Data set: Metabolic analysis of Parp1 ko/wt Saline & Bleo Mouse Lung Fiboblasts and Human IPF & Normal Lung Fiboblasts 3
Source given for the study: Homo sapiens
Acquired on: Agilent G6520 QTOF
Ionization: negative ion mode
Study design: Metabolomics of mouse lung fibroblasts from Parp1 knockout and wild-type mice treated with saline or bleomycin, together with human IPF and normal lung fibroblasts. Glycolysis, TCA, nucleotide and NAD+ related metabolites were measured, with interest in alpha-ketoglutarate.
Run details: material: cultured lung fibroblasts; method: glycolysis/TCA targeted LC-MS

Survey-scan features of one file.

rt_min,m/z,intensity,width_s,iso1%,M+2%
5.37,286.101,7.6e2,44,-,-
5.37,138.019,6.7e2,34,-,-
5.37,151.049,5.9e2,6,-,-
5.38,262.062,6.8e2,6,-,-
5.38,271.082,6.7e2,11,-,-
5.38,423.087,6.1e2,10,-,-
5.40,176.986,7.8e2,8,-,-
5.40,137.890,6.4e2,5,-,-
5.42,171.101,9.8e2,39,-,-
5.42,225.081,6.9e2,20,-,-
5.42,276.046,6.7e2,40,-,-
5.42,481.964,6.1e2,21,-,-
5.42,92.929,5.8e2,18,-,-
5.43,112.983,5.3e2,10,-,-
5.45,223.018,9.3e2,24,-,-
5.45,347.006,7.0e2,13,-,-
5.45,158.079,6.1e2,10,-,-
5.47,357.934,8.0e2,7,-,-
5.47,242.218,5.9e2,8,-,-
5.48,305.017,1.1e3,10,-,-
5.48,780.026,9.5e2,81,-,-
5.48,347.011,6.7e2,12,-,-
5.50,982.396,5.2e2,13,-,-
5.50,116.072,4.9e2,33,-,-
5.52,269.245,8.7e2,26,-,-
5.52,330.918,6.0e2,9,-,-
5.53,185.152,6.0e2,5,-,-
5.55,429.007,5.4e2,13,-,-
5.57,249.976,5.3e2,12,-,-
5.60,994.026,6.2e2,49,-,-
5.60,347.083,5.6e2,18,-,-
5.62,1006.983,6.1e2,37,-,-
5.62,113.021,5.9e2,25,-,-
5.62,330.913,5.1e2,6,-,-
5.65,92.927,8.4e2,8,-,-
5.65,347.005,6.7e2,6,-,-
5.65,130.086,5.6e2,6,-,-
5.65,1010.017,5.3e2,48,-,-
5.67,158.082,6.0e2,13,-,-
5.68,185.154,6.3e2,32,-,-
5.68,279.229,5.4e2,17,-,-
5.70,311.165,1.0e3,23,-,-
5.70,387.014,7.0e2,22,-,-
5.72,276.050,6.5e2,11,-,-
5.73,211.065,6.3e2,32,-,-
5.73,325.010,5.7e2,9,-,-
5.75,250.037,8.8e2,38,-,-
5.77,121.035,1.0e3,12,-,-
5.77,183.004,9.2e2,57,-,-
5.77,593.971,6.4e2,10,-,-
5.78,269.248,8.5e2,9,-,-
5.82,177.038,9.0e2,25,-,-
5.82,388.131,7.6e2,122,-,-
5.82,435.078,7.2e2,11,-,-
5.83,271.082,7.4e2,9,-,-
5.83,1080.009,6.2e2,114,-,-
5.83,142.019,5.9e2,33,-,-
5.83,340.998,5.4e2,4,-,-
5.83,909.049,5.1e2,8,-,-
5.85,150.930,6.9e2,10,-,-
5.85,423.092,6.5e2,27,-,-
5.87,258.920,8.5e2,28,-,-
5.87,305.245,7.7e2,23,-,-
5.87,968.998,6.9e2,30,-,-
5.87,249.973,5.1e2,27,-,-
5.88,269.244,1.1e3,64,-,-
5.88,999.016,1.1e3,9,-,-
5.88,150.934,9.8e2,40,-,-
5.88,1176.232,9.2e2,39,47,-
5.88,593.979,9.1e2,19,-,-
5.88,709.937,8.3e2,19,-,-
5.88,1031.019,8.2e2,8,-,-
5.88,828.987,8.2e2,29,-,-
5.88,469.945,7.5e2,18,-,-
5.88,840.002,7.1e2,20,-,-
5.88,152.931,6.7e2,95,-,-
5.88,277.047,6.5e2,11,-,-
5.88,985.002,5.6e2,30,-,-
5.88,293.180,4.9e2,20,-,-
5.90,305.018,1.1e3,29,-,-
5.90,1062.016,9.9e2,222,-,-
5.90,211.062,6.2e2,12,-,-
5.90,293.175,5.7e2,28,-,-
5.90,858.964,5.6e2,12,-,-
5.92,199.169,9.4e2,16,-,-
5.92,317.088,5.0e2,33,-,-
5.93,211.066,5.1e2,11,-,-
5.93,151.048,5.1e2,11,-,-
5.95,262.057,9.1e2,10,-,-
5.95,271.086,7.7e2,7,-,-
5.96,113.021,7.0e2,37,-,-
5.98,303.234,5.4e2,21,-,-
6.01,298.998,9.4e2,20,-,-
6.01,593.970,5.9e2,8,-,-
6.03,968.987,5.6e2,8,-,-
6.03,271.155,5.0e2,13,-,-
6.05,225.077,7.0e2,45,-,-
6.05,112.985,6.2e2,32,-,-
6.05,137.891,5.4e2,19,-,-
6.06,177.043,8.8e2,7,-,-
6.08,271.083,9.7e2,11,-,-
6.08,347.083,6.3e2,8,-,-
6.10,195.029,5.4e2,7,-,-
6.11,132.899,7.7e2,47,-,-
6.11,265.147,7.2e2,83,-,-
6.13,858.976,5.7e2,31,-,-
6.15,311.166,7.9e2,24,-,-
6.15,969.003,5.7e2,14,-,-
6.16,982.290,6.0e2,10,-,-
6.18,423.089,8.0e2,53,-,-
6.18,151.045,6.4e2,6,-,-
6.18,201.034,5.4e2,49,-,-
6.20,174.991,1.1e3,55,-,-
6.20,994.029,7.5e2,40,-,-
6.21,210.930,7.7e2,30,-,-
6.21,225.080,7.0e2,14,-,-
6.23,130.087,8.3e2,35,-,-
6.23,347.012,7.9e2,14,-,-
6.23,388.127,6.7e2,22,-,-
6.23,276.047,6.0e2,9,-,-
6.23,322.964,5.1e2,12,-,-
6.25,417.074,9.0e2,16,-,-
6.25,210.932,7.0e2,25,-,-
6.26,417.070,1.0e3,55,-,-
6.26,316.062,9.9e2,85,-,-
6.26,387.013,8.6e2,13,-,-
6.26,211.063,5.7e2,9,-,-
6.26,725.520,5.5e2,10,-,-
6.26,195.029,5.2e2,9,-,-
6.26,1015.994,4.9e2,6,-,-
6.28,1036.066,5.1e2,42,-,-
6.30,250.040,8.8e2,6,-,-
6.30,197.804,5.5e2,6,-,-
6.30,271.156,5.0e2,13,-,-
6.31,780.030,9.0e2,7,-,-
6.31,984.991,5.9e2,7,-,-
6.35,316.060,8.2e2,15,-,-
6.36,347.006,1.1e3,7,-,-
6.36,935.964,9.4e2,4,-,-
6.36,311.169,8.2e2,14,-,-
6.36,1034.990,7.8e2,77,-,-
6.36,1006.974,6.3e2,44,-,-
6.38,305.016,1.1e3,20,-,-
6.38,271.086,8.0e2,41,-,-
6.38,757.978,7.6e2,28,-,-
6.38,223.021,6.8e2,12,-,-
6.38,265.147,5.8e2,6,-,-
6.38,429.008,5.2e2,10,-,-
6.38,117.018,5.0e2,15,-,-
6.40,199.168,7.6e2,14,-,-
6.40,195.033,7.4e2,21,-,-
6.40,330.916,6.7e2,72,-,-
6.40,158.082,5.8e2,40,-,-
6.41,262.060,7.9e2,28,-,-
6.41,242.175,7.8e2,24,-,-
6.41,286.102,6.4e2,101,-,-
6.41,211.067,5.8e2,6,-,-
6.43,325.014,8.0e2,28,-,-
6.45,150.933,8.5e2,30,-,-
6.45,347.012,8.2e2,4,-,-
6.45,340.994,6.9e2,23,-,-
6.46,999.015,1.0e3,49,-,-
6.46,305.249,7.3e2,23,-,-
6.46,265.142,6.7e2,7,-,-
6.46,242.217,5.5e2,17,-,-
6.48,223.019,8.3e2,20,-,-
6.48,185.152,5.1e2,15,-,-
6.50,225.080,7.0e2,11,-,-
6.51,211.063,6.5e2,6,-,-
6.51,1005.017,5.4e2,22,-,-
6.53,250.035,7.3e2,17,-,-
6.58,316.058,7.3e2,6,-,-
6.58,293.177,5.4e2,14,-,-
6.59,150.937,8.5e2,6,-,-
6.61,152.929,7.4e2,7,-,-
6.61,725.523,5.3e2,10,-,-
6.63,340.995,6.9e2,6,-,-
6.63,345.015,5.1e2,15,-,-
6.64,185.154,6.1e2,14,-,-
6.64,389.005,5.7e2,9,-,-
6.64,158.124,5.5e2,32,-,-
6.64,279.230,5.0e2,12,-,-
6.64,1005.002,5.0e2,17,-,-
6.66,113.021,8.8e2,23,-,-
6.68,250.043,1.0e3,5,-,-
6.68,329.086,7.6e2,6,-,-
6.69,276.046,6.8e2,17,-,-
6.69,329.094,6.4e2,59,-,-
6.69,347.083,5.7e2,10,-,-
6.71,982.290,7.4e2,10,-,-
6.71,437.102,6.4e2,29,-,-
6.71,380.992,5.3e2,14,-,-
6.73,183.005,8.3e2,8,-,-
6.73,884.005,8.3e2,165,-,-
6.73,593.977,7.4e2,68,-,-
6.73,352.857,5.0e2,22,-,-
6.74,235.179,9.7e2,22,-,-
6.74,828.982,8.1e2,15,-,-
6.76,305.246,6.2e2,22,-,-
6.76,265.008,5.2e2,20,-,-
6.78,265.147,7.8e2,64,-,-
6.78,158.082,6.2e2,15,-,-
6.78,960.975,5.1e2,21,-,-
6.79,417.072,1.1e3,20,-,-
6.79,449.099,5.5e2,99,-,-
6.84,828.990,1.0e3,17,-,-
6.84,242.176,8.8e2,19,-,-
6.84,269.247,7.9e2,15,-,-
6.84,340.991,6.1e2,11,-,-
6.84,882.995,5.3e2,24,-,-
6.84,839.996,5.3e2,10,-,-
6.84,1015.986,4.9e2,49,-,-
6.86,423.096,7.5e2,6,-,-
6.86,187.097,6.9e2,38,-,-
6.86,225.080,6.4e2,15,-,-
6.86,137.890,5.5e2,42,-,-
6.88,245.043,1.1e3,9,-,-
6.88,151.051,6.9e2,29,-,-
6.88,209.069,6.9e2,21,-,-
6.88,116.072,5.4e2,17,-,-
6.89,347.088,6.9e2,10,-,-
6.89,276.050,6.0e2,15,-,-
6.91,250.040,9.2e2,94,-,-
6.91,481.962,6.9e2,58,-,-
6.91,1005.004,5.4e2,51,-,-
6.93,177.039,9.7e2,36,-,-
6.93,210.932,8.0e2,54,-,-
6.94,277.047,5.3e2,10,-,-
6.96,142.019,5.9e2,30,-,-
6.96,158.127,5.6e2,16,-,-
6.98,1034.989,8.2e2,60,-,-
6.98,982.285,7.3e2,10,-,-
6.98,339.030,5.4e2,10,-,-
6.98,423.091,5.3e2,6,-,-
6.99,262.062,7.5e2,15,-,-
7.01,978.976,1.0e3,166,-,-
7.01,357.930,8.9e2,23,-,-
7.03,999.016,8.7e2,46,-,-
7.03,469.946,7.5e2,21,-,-
7.03,271.085,7.1e2,24,-,-
7.03,113.021,6.1e2,20,-,-
7.03,152.933,5.9e2,9,-,-
7.03,345.011,5.6e2,11,-,-
7.06,276.045,8.1e2,13,-,-
7.08,303.227,5.6e2,6,-,-
7.09,299.002,9.2e2,41,-,-
7.09,269.250,6.3e2,5,-,-
7.09,115.039,5.9e2,8,-,-
7.11,199.169,9.0e2,69,-,-
7.11,330.919,8.3e2,28,-,-
7.11,209.069,8.1e2,38,-,-
7.11,387.014,5.2e2,13,-,-
7.12,828.985,6.4e2,24,-,-
7.16,223.021,8.3e2,34,-,-
7.16,130.089,8.1e2,21,-,-
7.16,269.246,8.0e2,18,-,-
7.16,994.026,7.3e2,43,-,-
7.16,225.077,6.3e2,16,-,-
7.16,481.967,5.4e2,9,-,-
7.17,279.232,8.3e2,6,-,-
7.17,347.011,8.1e2,28,-,-
7.17,329.091,7.5e2,29,-,-
7.17,262.059,7.4e2,13,-,-
7.17,185.152,6.2e2,15,-,-
7.17,201.037,6.1e2,19,-,-
7.19,935.957,1.0e3,6,-,-
7.19,293.182,5.9e2,9,-,-
7.19,840.000,4.9e2,17,-,-
7.19,952.013,4.9e2,14,-,-
7.21,303.232,7.0e2,10,-,-
7.22,780.026,1.0e3,94,-,-
7.22,150.933,8.7e2,56,-,-
7.22,277.045,5.4e2,13,-,-
7.22,137.890,5.2e2,44,-,-
7.24,305.248,6.4e2,22,-,-
7.24,858.977,6.2e2,28,-,-
7.24,1010.017,5.0e2,10,-,-
7.24,134.044,4.9e2,27,-,-
7.26,828.993,9.0e2,9,-,-
7.26,195.030,5.7e2,22,-,-
7.26,1036.057,5.1e2,9,-,-
7.27,276.048,5.3e2,10,-,-
7.29,152.930,6.5e2,25,-,-
7.29,142.022,5.3e2,7,-,-
7.31,305.016,9.9e2,36,-,-
7.31,183.004,9.9e2,69,-,-
7.31,316.062,9.3e2,51,-,-
7.31,449.094,5.4e2,11,-,-
7.32,116.927,1.1e3,83,-,-
7.32,211.064,7.7e2,46,-,-
7.34,174.991,8.2e2,24,-,-
7.36,417.074,1.0e3,31,-,-
7.41,262.062,7.2e2,9,-,-
7.41,187.096,5.8e2,15,-,-
7.42,347.089,5.7e2,7,-,-
7.44,423.091,7.5e2,89,-,-
7.44,388.126,7.0e2,10,-,-
7.44,339.027,5.9e2,13,-,-
7.46,469.363,1.0e3,16,-,-
7.46,176.990,9.8e2,65,-,-
7.46,959.236,5.1e2,8,-,-
7.49,757.975,8.8e2,34,-,-
7.49,152.934,6.9e2,6,-,-
7.49,325.016,6.6e2,26,-,-
7.49,960.992,5.6e2,12,-,-
7.49,303.227,5.3e2,6,-,-
7.49,279.229,5.2e2,20,-,-
7.51,1008.012,1.0e3,11,-,-
7.51,269.246,8.6e2,22,-,-
7.51,242.180,8.3e2,6,-,-
7.52,276.049,6.5e2,34,-,-
7.54,262.060,7.1e2,36,-,-
7.54,197.805,6.0e2,18,-,-
7.56,171.101,1.0e3,17,-,-
7.56,174.989,8.5e2,11,-,-
7.57,293.176,7.7e2,24,-,-
7.57,249.974,6.3e2,61,-,-
7.59,151.049,5.2e2,13,-,-
7.61,258.919,9.3e2,89,-,-
7.61,130.086,5.0e2,18,-,-
7.62,388.134,6.0e2,28,-,-
7.62,984.995,5.6e2,6,-,-
7.64,135.031,8.4e2,21,-,-
7.64,271.154,5.1e2,6,-,-
7.67,152.933,1.0e3,12,-,-
7.67,225.079,7.0e2,31,-,-
7.67,305.247,7.0e2,44,-,-
7.67,1080.010,5.0e2,30,-,-
7.69,235.181,1.0e3,53,-,-
7.69,298.998,6.7e2,8,-,-
7.72,347.007,9.1e2,35,-,-
7.72,181.005,8.0e2,15,-,-
7.72,242.175,7.8e2,11,-,-
7.72,481.964,7.4e2,27,-,-
7.72,303.231,6.4e2,15,-,-
7.72,245.039,6.2e2,6,-,-
7.72,952.020,5.6e2,10,-,-
7.72,882.993,5.1e2,38,-,-
7.74,388.128,5.9e2,10,-,-
7.74,692.977,5.1e2,16,-,-
7.75,340.990,5.3e2,7,-,-
7.77,137.026,5.9e2,14,-,-
7.77,61.989,5.1e2,9,-,-
7.79,693.978,8.7e2,10,-,-
7.79,1036.065,5.5e2,37,-,-
7.79,116.073,5.0e2,8,-,-
7.80,593.976,8.7e2,61,-,-
7.80,195.030,6.4e2,8,-,-
7.80,330.917,5.4e2,27,-,-
7.82,959.250,5.1e2,7,-,-
7.84,235.181,9.0e2,18,-,-
7.84,158.082,5.7e2,31,-,-
7.85,1034.997,6.5e2,32,-,-
7.85,293.179,5.8e2,11,-,-
7.87,209.068,9.9e2,11,-,-
7.89,357.930,1.0e3,21,-,-
7.89,269.244,8.1e2,25,-,-
7.89,1034.987,7.0e2,44,-,-
7.89,340.996,6.9e2,46,-,-
7.89,994.029,6.2e2,42,-,-
7.89,329.090,6.2e2,18,-,-
7.89,242.173,6.0e2,11,-,-
7.89,387.016,5.5e2,15,-,-
7.89,347.087,5.5e2,19,-,-
7.89,725.526,5.4e2,16,-,-
7.90,347.009,8.2e2,46,-,-
7.90,211.064,8.0e2,26,-,-
7.90,1006.977,5.9e2,59,-,-
7.90,984.988,5.4e2,7,-,-
7.90,1005.011,5.2e2,17,-,-
7.90,345.011,5.1e2,8,-,-
7.92,242.215,5.6e2,24,-,-
7.92,422.992,4.9e2,5,-,-
7.94,780.026,1.1e3,41,-,-
7.94,469.945,7.2e2,11,-,-
7.94,968.995,7.1e2,93,-,-
7.94,151.046,6.6e2,9,-,-
7.94,709.937,5.8e2,6,-,-
7.94,989.007,5.1e2,35,-,-
7.95,177.041,8.1e2,7,-,-
7.95,441.331,7.2e2,14,-,-
7.95,347.082,6.8e2,11,-,-
7.97,271.082,7.5e2,7,-,-
7.97,187.097,6.9e2,22,-,-
7.97,437.106,6.1e2,12,-,-
7.99,171.101,1.0e3,66,-,-
7.99,185.150,5.5e2,15,-,-
8.00,286.104,5.6e2,14,-,-
8.02,174.990,1.1e3,38,-,-
8.02,225.091,6.2e2,6,-,-
8.02,265.150,5.3e2,7,-,-
8.04,130.087,7.5e2,30,-,-
8.05,235.179,7.9e2,40,-,-
8.05,985.003,5.7e2,8,-,-
8.05,277.047,5.6e2,11,-,-
8.05,137.891,5.1e2,19,-,-
8.07,223.021,8.4e2,47,-,-
8.07,276.047,7.7e2,9,-,-
8.09,177.039,9.9e2,52,-,-
8.12,138.017,5.5e2,5,-,-
